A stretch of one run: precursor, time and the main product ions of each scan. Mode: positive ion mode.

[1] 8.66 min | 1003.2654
1003.2698: 100.00
1001.2601: 98.07
939.5962: 11.26
299.0681: 9.29
200.9564: 8.67
617.4704: 7.26
1001.1014: 7.14
355.0627: 6.21
226.9533: 6.03
1000.9658: 6.03
524.8098: 5.97
1001.0507: 5.91
225.0405: 5.48
724.5139: 5.48
121.1038: 5.42
300.0450: 5.35
467.2401: 5.29
937.5574: 5.29
451.3055: 5.23
666.8345: 5.23
462.8626: 5.17
357.0747: 4.98
430.9095: 4.98
584.5220: 4.92
740.5842: 4.86
303.0217: 4.80
239.0932: 4.68
352.9286: 4.68
684.7805: 4.68
278.1396: 4.61
326.8949: 4.61
764.4726: 4.49
940.5515: 4.49
146.9909: 4.43
286.9925: 4.43
496.2427: 4.43

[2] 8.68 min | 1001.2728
1001.2765: 100.00
359.0269: 15.42
356.0645: 12.98
355.0722: 10.75
373.0823: 8.40
226.9525: 7.97
200.9516: 6.96
270.9822: 6.23
361.0212: 6.01
299.0524: 5.68
496.2450: 5.62
374.0946: 5.12
285.0138: 5.07
300.0657: 4.84
458.2371: 4.73
371.0950: 4.68
420.8780: 4.68
239.0987: 4.62
430.8843: 4.51
445.0985: 4.51
998.5510: 4.46
357.0665: 4.40
336.9067: 4.34
422.8804: 4.34
431.0895: 4.34
429.1066: 4.29
158.9699: 4.17
399.1538: 4.12
796.7824: 4.06
290.0461: 3.95
434.0927: 3.90
487.2193: 3.90
732.4027: 3.90
223.0783: 3.84
667.8539: 3.84
737.5733: 3.84

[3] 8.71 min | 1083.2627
1080.2628: 100.00
1079.2666: 99.71
1081.2666: 69.68
1078.2681: 21.01
1083.2657: 15.66
1080.0956: 6.79
1080.0333: 4.00

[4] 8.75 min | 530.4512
530.4487: 100.00
200.9502: 18.26
158.9644: 14.05
135.0015: 11.30
226.9541: 5.44
184.8820: 4.52
260.2425: 4.21
263.1513: 4.09

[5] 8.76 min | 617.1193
617.1165: 100.00
228.0146: 4.81
540.0106: 4.81
301.0543: 4.54
225.0622: 4.12
554.3392: 4.12
415.8928: 3.64

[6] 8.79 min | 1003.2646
1001.2639: 100.00
226.9513: 13.61
808.5175: 8.68
948.5717: 8.06
355.0658: 7.95
808.4469: 7.11
359.0160: 7.06
457.8310: 6.95
359.0642: 6.83
357.0719: 6.27
200.9563: 5.77
301.0603: 5.65
456.8236: 5.21
355.0358: 4.87
239.0875: 4.70
361.0224: 4.65
759.4474: 4.53
809.4637: 4.42
286.9828: 4.31
373.0993: 4.25
270.9623: 4.20
216.9164: 4.14
691.0750: 4.03
999.5784: 4.03
1001.5915: 4.03
228.0346: 3.92
470.2873: 3.92
1000.5518: 3.92
1000.8431: 3.92
158.9293: 3.86
550.0347: 3.81
158.9657: 3.75
299.0630: 3.75
713.2018: 3.75

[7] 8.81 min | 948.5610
326.0585: 100.00
290.0348: 39.55
828.5184: 30.27
786.5087: 26.78
945.2437: 21.68
308.0450: 15.61
206.0169: 15.53
647.5087: 13.12
237.0736: 11.30
808.4695: 11.30
829.5089: 11.25
946.2415: 11.12
625.5164: 11.08
830.5312: 10.94
809.4955: 10.29
327.0626: 9.90
787.5165: 9.16
914.5454: 8.37
649.5121: 7.63
828.4338: 7.54
745.4874: 7.46
272.0334: 6.98
787.4708: 6.89
164.0110: 6.81
626.5226: 6.71
858.5328: 6.59
319.0471: 6.45
788.5000: 6.45
648.4591: 6.06
184.0802: 5.84
336.9261: 5.76
226.9566: 5.71
741.4212: 5.50
200.9295: 5.32
786.4050: 5.01
120.9691: 4.97

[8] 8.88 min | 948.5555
326.0567: 100.00
290.0385: 58.45
948.5599: 45.95
206.0169: 25.44
787.5117: 20.30
808.4937: 20.14
786.4965: 19.79
237.0780: 19.73
308.0565: 16.28
828.5165: 15.71
945.2614: 13.96
319.0656: 13.50
327.0657: 12.78
745.4341: 12.31
809.4839: 12.05
647.4901: 12.01
946.2390: 12.01
828.4557: 11.90
829.4850: 10.72
945.2123: 10.46
764.5167: 9.94
336.9230: 8.91
630.2932: 8.19
648.4925: 7.93
930.5394: 7.83
163.9946: 7.26
228.0580: 7.21
915.5944: 7.16
625.5149: 7.11
291.0332: 7.06
944.2241: 6.75
786.4348: 6.65
228.0855: 6.44
788.5340: 6.39
914.5235: 6.29
311.0868: 6.08

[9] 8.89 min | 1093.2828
1093.2795: 100.00
1091.2874: 78.86
1091.1891: 22.27
226.9506: 8.14
794.5133: 7.34
358.0598: 4.89
326.0598: 4.04
957.5596: 3.89
357.0576: 3.73
770.4987: 3.58
237.0705: 3.53
795.4853: 3.30
238.0739: 3.22
926.5518: 3.19
372.1020: 3.12
1091.7428: 3.06
526.3146: 2.96
358.9946: 2.88
158.9695: 2.78
1090.8884: 2.73
809.4642: 2.68
239.0759: 2.65
374.0964: 2.55
866.4916: 2.50
167.0551: 2.45
299.0539: 2.37

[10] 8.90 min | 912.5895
326.0608: 100.00
290.0414: 56.35
609.5217: 52.49
308.0477: 27.03
305.2824: 21.22
220.0351: 20.37
206.0182: 19.86
327.0721: 16.32
188.0912: 15.53
610.5291: 15.28
361.2704: 13.88
279.2776: 12.56
164.0071: 12.48
119.0872: 9.34
611.5219: 9.03
781.1898: 8.70
280.2702: 8.34
310.0656: 7.78
206.0975: 7.70
910.5456: 7.50
149.1355: 7.22
173.1345: 7.22
304.0676: 7.14
562.2889: 7.02
268.0647: 6.74
588.3137: 6.70
387.2873: 6.66
292.0586: 6.14
611.4744: 5.86
706.4929: 5.62
562.1760: 5.37
625.5353: 5.33
122.0459: 5.09
194.0814: 5.05
242.0194: 5.05
205.1893: 4.97

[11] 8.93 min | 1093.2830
1093.2820: 100.00
1091.2878: 91.33
356.0630: 7.20
357.0671: 6.70
431.0840: 5.87
372.1031: 5.24
237.0632: 4.86
794.4958: 4.86
359.0287: 4.01
355.0728: 3.85
299.0512: 3.66
532.4754: 3.66
237.0885: 3.61
167.0575: 3.42
300.0719: 3.30
1090.9910: 3.21
360.0236: 3.00
239.0812: 2.93

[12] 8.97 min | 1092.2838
1092.2837: 100.00
355.0677: 8.47
237.0790: 6.71
373.0916: 6.17
357.0678: 5.39
299.0624: 5.35
356.0683: 5.14
429.0847: 5.03
239.0824: 4.31
372.1025: 3.59
371.0968: 3.57
301.0603: 3.04
430.0941: 2.68
359.0221: 2.61
238.0825: 2.47
360.0222: 2.36
300.0665: 2.20
311.1010: 1.86
770.5040: 1.86
374.0775: 1.65
794.5209: 1.65
446.1225: 1.59
361.0113: 1.58
297.0869: 1.57
167.0570: 1.56
226.9520: 1.54
415.0267: 1.54
358.0780: 1.47
431.0818: 1.46
432.0870: 1.42
359.0664: 1.38
447.1029: 1.38
503.0930: 1.32
240.0892: 1.22
448.1207: 1.19
445.1230: 1.15

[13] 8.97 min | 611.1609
611.1631: 100.00
200.9541: 17.43
135.0036: 4.03
226.9615: 2.33
158.9701: 2.00
270.9808: 1.75
609.3432: 1.49
201.0833: 1.28
545.2448: 1.14
336.8833: 1.08

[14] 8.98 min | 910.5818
326.0622: 100.00
290.0403: 42.21
206.0200: 18.70
308.0464: 14.90
910.5682: 10.05
611.5371: 9.88
609.5275: 9.49
705.4755: 8.06
226.9458: 6.90
188.0936: 6.77
327.0662: 6.35
908.5618: 5.31
228.0859: 5.23
607.5063: 4.35
706.4852: 4.26
164.0078: 3.97
328.0661: 3.39
152.0743: 3.36
336.9271: 3.16
790.5553: 3.14
291.0384: 3.11
158.9623: 3.03
239.0859: 3.01

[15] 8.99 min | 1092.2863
1092.2854: 100.00
237.0800: 8.69
355.0671: 8.31
357.0678: 5.18
359.0261: 4.53
356.0654: 3.97
371.1044: 3.65
238.0789: 3.33
239.0894: 3.23
299.0624: 3.19
429.0929: 3.03
431.0880: 2.67
301.0558: 2.63
373.0996: 2.41
300.0568: 2.34
361.0323: 2.23
445.1236: 2.02
372.0985: 1.86
358.0673: 1.69
447.1052: 1.68
360.0361: 1.64
374.0870: 1.62
770.5200: 1.52
362.0240: 1.28
432.0894: 1.28
448.0856: 1.26
430.0918: 1.18
794.5175: 1.18
796.5283: 1.09
223.0641: 1.07
343.0161: 0.97
504.0975: 0.96
167.0595: 0.88
226.9469: 0.88
240.0701: 0.87
958.4858: 0.87

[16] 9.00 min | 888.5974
585.5188: 100.00
586.5260: 41.06
188.0922: 30.03
220.0362: 18.47
326.0600: 11.45
587.5343: 10.72
279.2668: 10.21
583.5036: 9.99
264.0583: 9.22
601.5247: 8.85
290.0411: 8.70
239.0998: 8.08
109.1031: 8.01
286.0650: 7.64
355.0584: 6.95
216.9222: 6.62
152.0686: 6.33
804.5609: 6.11
107.0911: 5.63
95.0858: 5.41
206.1018: 5.12
304.0880: 4.86
228.0843: 4.72
189.0853: 4.64
121.1068: 4.50
135.1220: 4.46
200.9546: 4.32
281.2874: 4.24
299.0654: 4.24
167.0624: 4.21
175.1088: 4.21
226.9522: 4.10
131.0907: 4.02
308.0664: 3.88
225.2540: 3.80
206.0650: 3.73

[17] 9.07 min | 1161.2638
541.1218: 100.00
1092.2789: 96.83
1093.2850: 96.78
1091.2847: 82.23
1094.2719: 76.51
595.1240: 68.21
467.0918: 50.59
543.1204: 45.24
542.1165: 42.55
1095.2788: 41.46
615.1411: 38.65
597.1239: 38.50
669.1339: 24.57
596.1251: 24.29
670.1486: 23.74
669.1611: 23.27
225.0341: 23.19
522.1001: 20.73
521.0774: 19.91
521.1196: 19.36
616.1477: 18.05
1094.1559: 15.03
1096.2787: 14.89
598.1027: 14.82
237.0786: 14.21
544.1233: 14.14
447.0996: 13.24
468.1076: 12.77
543.0690: 12.29
671.1446: 12.01
669.0811: 11.74
447.0527: 11.25
226.9521: 11.12
690.1532: 10.71
469.0825: 10.36
617.1356: 10.36

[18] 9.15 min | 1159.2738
541.1216: 100.00
1092.2803: 87.30
1091.2838: 86.87
1093.2793: 76.76
595.1276: 67.04
1094.2822: 57.67
521.1106: 38.60
542.1165: 38.45
543.1165: 32.13
669.1467: 31.01
596.1271: 30.32
1156.2402: 27.61
467.1036: 25.15
597.1242: 18.98
1095.2990: 18.98
1155.2498: 18.10
1157.2139: 17.71
615.1381: 16.89
670.1506: 16.32
468.1032: 15.98
616.1354: 15.88
615.1155: 15.62
523.1069: 10.49
1091.1268: 10.39
596.0734: 10.36
225.0310: 9.92
373.0526: 9.29
1154.2452: 8.91
1096.2781: 8.78
1155.1782: 8.75
522.1201: 8.72
447.0935: 8.65
469.0984: 8.43
544.1022: 8.31
447.0558: 7.86
448.0950: 7.83

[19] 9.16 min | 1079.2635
1077.2667: 100.00
1079.2710: 97.46
1077.0052: 4.41
808.4826: 4.29
226.9498: 4.17

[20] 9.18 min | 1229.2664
1091.2843: 100.00
1092.2804: 81.84
1093.2812: 81.69
1227.2614: 62.40
1094.2946: 40.92
1095.2671: 34.69
1094.2179: 24.60
1093.2063: 21.68
1157.6786: 16.33
1093.1216: 13.68
1096.2917: 12.81
1158.7014: 12.19
1093.0693: 11.99
1095.1742: 10.16
1226.2909: 8.74
1094.1423: 8.54
1226.1937: 8.06
1097.2816: 7.65
373.0835: 7.04
226.9510: 6.91
226.9320: 6.51
1118.6409: 6.30
579.1190: 6.23
1175.6993: 5.83
259.1817: 5.76
544.0921: 5.69
541.0945: 5.62
784.4832: 5.49
1213.7776: 5.35
542.1168: 5.22
1096.1967: 5.15
1119.6583: 5.08
415.0299: 5.01
430.9134: 5.01
352.8958: 4.95
1092.9777: 4.81

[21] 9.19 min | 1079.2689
1079.2603: 100.00
1077.2654: 91.89
1076.9869: 3.48

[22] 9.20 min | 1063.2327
1063.2324: 100.00
1061.2360: 66.70
1061.1273: 10.93
226.9581: 7.98
239.0875: 7.27
357.0689: 5.82
300.0598: 5.11
299.0660: 5.03
356.0635: 4.86
241.0932: 4.15
768.5406: 3.49
294.9347: 3.12
155.0622: 2.95
200.9034: 2.91
264.0757: 2.91
223.0675: 2.87
200.9667: 2.78

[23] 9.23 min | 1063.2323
1063.2271: 100.00
1061.2437: 63.53
1061.1287: 16.24
226.9511: 5.95
1060.9492: 5.59
355.0659: 4.87
1060.8114: 4.78
1061.0302: 4.73
430.0880: 3.88
301.0619: 3.65
357.0579: 3.43
146.9891: 3.20
306.9607: 3.16
1059.5669: 3.11
299.0735: 3.07
637.0543: 3.07

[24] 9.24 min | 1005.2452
1003.2526: 100.00
1005.2426: 94.87
1002.2734: 12.71
226.9483: 7.03
1001.2657: 6.60
1002.1917: 4.84
158.9652: 3.47

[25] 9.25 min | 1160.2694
1092.2888: 100.00
541.1127: 90.77
1093.2834: 78.17
1091.2871: 76.22
595.1339: 60.94
1094.2898: 57.52
542.1168: 43.02
1156.2427: 40.01
1157.2399: 39.97
596.1284: 38.53
543.1160: 34.99
467.1048: 33.62
615.1393: 28.76
1156.1929: 28.56
1095.2976: 26.49
521.1096: 24.44
1158.2222: 24.35
522.1260: 24.27
597.1230: 20.76
669.1508: 20.56
299.0582: 16.00
225.0335: 15.95
468.0985: 15.31
1096.2876: 15.09
469.0974: 14.60
670.1415: 13.65
1155.2319: 13.12
1091.1427: 12.20
616.1274: 11.46
1092.1471: 11.41
671.1360: 10.10
447.0893: 10.02
544.1299: 9.49
598.1320: 9.31
617.1511: 9.18
670.0869: 8.92

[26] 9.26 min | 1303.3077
1303.2893: 100.00
1301.3021: 64.60
226.9509: 10.52
541.1146: 8.12
1301.1027: 6.40
1095.2891: 5.41
542.0925: 5.28
302.0544: 4.47
355.0746: 4.38
430.0694: 4.34
1098.2527: 3.82
595.1408: 3.74
445.1033: 3.70
372.1009: 3.56
298.0826: 3.48
446.1324: 3.44
373.0811: 3.31
1094.2766: 3.31
297.0764: 3.18
494.8930: 3.18
467.1153: 3.14
412.8538: 3.01
616.1481: 2.92
223.0221: 2.88
1095.2321: 2.88

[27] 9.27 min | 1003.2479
1003.2491: 100.00
1001.2711: 4.79
355.0717: 4.12
356.0753: 2.01
357.0706: 1.73
299.0594: 1.72
371.1025: 1.71
359.0280: 1.70
373.0816: 1.54
300.0646: 1.44
239.0994: 1.20
158.9665: 1.00
223.0676: 0.99
358.0691: 0.94
431.0714: 0.94
374.0891: 0.93
372.1056: 0.88
429.0924: 0.81
361.0272: 0.81
445.1198: 0.80
225.0451: 0.71
447.1118: 0.70
430.0965: 0.69
167.0528: 0.66
287.0070: 0.65
445.0959: 0.65
864.6600: 0.61
297.0753: 0.60
224.0513: 0.59
303.0175: 0.59
1000.5443: 0.58
1001.1283: 0.57
1000.5822: 0.56
372.0831: 0.56
504.1319: 0.56
362.0260: 0.52

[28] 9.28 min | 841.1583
841.1584: 100.00
226.9508: 19.43
839.1959: 17.14
837.2091: 12.73
838.1891: 10.56
362.9286: 9.13
184.0721: 7.21
839.1309: 6.95
784.4796: 6.29
838.2475: 4.78
785.4095: 4.53
373.2763: 3.98
662.6201: 3.98
294.9342: 3.85
430.9142: 3.69
549.3739: 3.64
700.4940: 3.52
837.1307: 3.52
264.0650: 3.14
838.1281: 3.14
226.1874: 3.10
599.4745: 3.06
225.0721: 3.02
805.0270: 2.97
625.5360: 2.93
838.0711: 2.93
353.0555: 2.89
742.6052: 2.85
838.7112: 2.85
612.3500: 2.81
781.3043: 2.81

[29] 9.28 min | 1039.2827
239.0966: 100.00
355.0691: 95.41
299.0592: 82.71
359.0299: 44.36
225.0435: 43.63
167.0581: 30.81
300.0559: 24.93
356.0663: 23.40
301.0592: 20.28
360.0297: 17.93
240.0934: 16.58
429.0843: 16.26
415.0351: 15.44
241.0977: 14.62
373.0761: 13.64
357.0569: 13.46
285.0022: 12.08
239.0486: 9.57
416.0362: 9.57
431.0890: 9.54
226.9494: 9.15
361.0173: 8.04
149.0499: 7.99
221.0858: 7.88
430.0839: 7.40
503.0964: 7.28
303.0224: 6.98
295.0970: 6.89
226.0418: 6.60
302.9948: 6.13
227.0388: 6.04
503.1292: 5.93
149.0310: 5.90
281.0400: 5.76
418.9926: 5.73
374.0829: 5.53

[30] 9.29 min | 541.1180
541.1176: 100.00
540.9174: 0.64

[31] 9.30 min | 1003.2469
1003.2460: 100.00
355.0638: 3.00
1001.2773: 2.33
359.0270: 1.98
356.0655: 1.76
357.0673: 1.70
299.0616: 1.65
371.0951: 1.42
226.9519: 1.12
301.0531: 1.11
431.0818: 1.08
167.0593: 1.02
223.0628: 1.02
361.0174: 0.93
373.1049: 0.92
358.0677: 0.91
224.0641: 0.90
285.0079: 0.88
372.1003: 0.87
429.0880: 0.82
1001.1903: 0.80
299.0367: 0.79
226.9296: 0.79
239.0981: 0.72
374.1055: 0.70
932.5570: 0.61
240.1011: 0.57
430.0703: 0.57
300.0665: 0.55
373.0703: 0.53
430.0992: 0.52

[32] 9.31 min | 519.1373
299.0586: 100.00
167.0564: 53.32
300.0633: 26.10
344.9749: 22.74
225.0405: 19.68
345.9675: 13.31
281.0504: 12.74
283.0256: 10.71
149.0467: 9.73
301.0609: 9.52
168.0582: 8.89
239.1007: 8.83
282.0528: 7.70
359.0319: 7.14
415.0382: 6.67
223.0698: 6.45
226.0431: 6.19
281.0174: 6.00
169.0609: 5.71
346.9694: 5.10
298.9862: 4.26
240.0902: 3.75
302.0602: 3.31
416.0335: 3.12
221.0846: 3.09

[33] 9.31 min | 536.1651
299.0623: 100.00
167.0562: 60.84
300.0630: 43.19
344.9751: 29.74
301.0564: 19.64
225.0449: 18.54
239.0917: 18.19
415.0380: 15.31
264.2672: 12.57
281.0482: 11.36
223.0644: 11.30
149.0449: 11.12
345.9721: 8.45
416.0315: 8.39
359.0212: 8.24
283.0268: 7.96
417.0357: 6.64
282.2770: 6.40
168.0617: 6.18
355.0573: 5.93
360.0334: 5.72
147.0677: 5.01
135.0015: 4.76
226.0486: 4.69
303.0229: 4.33
326.9595: 4.12
227.0260: 4.09
268.9708: 3.94
252.2635: 3.80
341.0213: 3.59
168.1011: 3.41
381.8038: 3.27

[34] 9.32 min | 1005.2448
1003.2453: 100.00
1005.2452: 92.72

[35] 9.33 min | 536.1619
264.2671: 100.00
299.0583: 77.10
167.0562: 36.94
281.0474: 17.94
344.9766: 17.50
300.0543: 15.23
282.2808: 11.65
359.0318: 10.59
415.0347: 9.91
239.0947: 9.77
301.0562: 9.33
223.0613: 9.14
265.2757: 7.93
225.0534: 7.64
283.0296: 7.01
226.0330: 6.53
240.0961: 6.43
252.2715: 6.05
287.0073: 5.71
285.0235: 5.47
221.0813: 5.27
300.9973: 4.74
149.0488: 4.45
253.2751: 4.25
236.2419: 4.21
433.0593: 4.21
360.0257: 4.11
283.2673: 3.96
282.0493: 3.92
209.0100: 3.67
147.0619: 3.34
150.0457: 3.34

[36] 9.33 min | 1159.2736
541.1184: 100.00
1091.2816: 88.72
1093.2823: 87.11
1092.2723: 82.67
595.1306: 57.37
1156.2296: 51.46
1094.2975: 44.09
1157.2462: 43.90
542.1228: 43.58
1155.2294: 43.41
521.1111: 36.08
467.1035: 34.33
596.1196: 34.11
615.1347: 34.11
597.1231: 28.42
543.1245: 24.76
669.1490: 23.75
447.0985: 23.28
1095.2766: 18.33
468.0957: 16.15
299.0483: 14.98
671.1432: 14.77
1092.1603: 14.61
1091.1431: 14.34
226.9523: 13.50
616.1211: 13.39
225.0357: 12.54
617.1406: 11.85
1095.2086: 11.27
1154.2266: 11.27
544.1144: 9.99
1093.1396: 9.99
1096.2728: 9.46
523.1175: 9.19
507.0536: 8.98
167.0552: 8.34

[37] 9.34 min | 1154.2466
1154.2455: 100.00
1152.2621: 33.98
541.1176: 26.93
1091.2659: 25.68
1092.2831: 19.34
1151.2588: 19.17
226.9569: 10.66
1093.2755: 10.45
595.1002: 10.13
1151.1710: 8.56
541.0748: 8.40
1094.2668: 7.59
560.4958: 7.16
596.1519: 6.62
447.0984: 6.46
615.1403: 6.41
1093.1990: 6.25
299.0644: 6.09
1094.1919: 6.09
467.1050: 5.71
355.0550: 5.65
1091.1449: 5.65
615.0845: 5.06
669.1295: 5.06
608.8506: 4.74
468.0977: 4.63
549.3242: 4.47
270.9749: 4.31
475.9008: 4.25
1152.0701: 4.15
420.8848: 4.04
608.8835: 4.04
239.0958: 3.99
200.9504: 3.93
542.1284: 3.82
669.0599: 3.77

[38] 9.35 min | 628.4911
560.5003: 100.00
561.5025: 40.84
562.5058: 11.22

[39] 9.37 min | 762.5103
158.9649: 100.00
226.9549: 74.02
164.0092: 42.46
560.5049: 38.18
621.4894: 29.81
599.5089: 15.95
120.9670: 11.52
622.5005: 11.36
622.4736: 10.14
561.5140: 8.67
623.5123: 8.20
719.4673: 6.42
562.4958: 5.81
600.4992: 5.76
720.4501: 5.71
599.4291: 5.66
561.4623: 5.61
622.4267: 5.35
459.2476: 5.10
158.9233: 4.84
437.2089: 4.69
123.0442: 4.59
720.3341: 4.53
620.4812: 4.18
560.4272: 4.13
439.2120: 3.98
441.2022: 3.98
621.4132: 3.92
165.0244: 3.67
309.1975: 3.67
560.3988: 3.67
624.4542: 3.67
226.8874: 3.62
95.0879: 3.57
359.2589: 3.57
301.0608: 3.52

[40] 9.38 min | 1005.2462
1005.2415: 100.00
1003.2495: 84.23
1002.2737: 4.10
1001.2791: 3.77
226.9499: 3.70
355.0714: 2.91

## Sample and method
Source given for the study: animalia
Mass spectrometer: maXis
Preparation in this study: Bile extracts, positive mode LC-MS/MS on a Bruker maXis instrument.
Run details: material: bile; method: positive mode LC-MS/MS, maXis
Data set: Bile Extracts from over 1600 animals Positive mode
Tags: Bile Acids, Animals, Bile Salts
Repository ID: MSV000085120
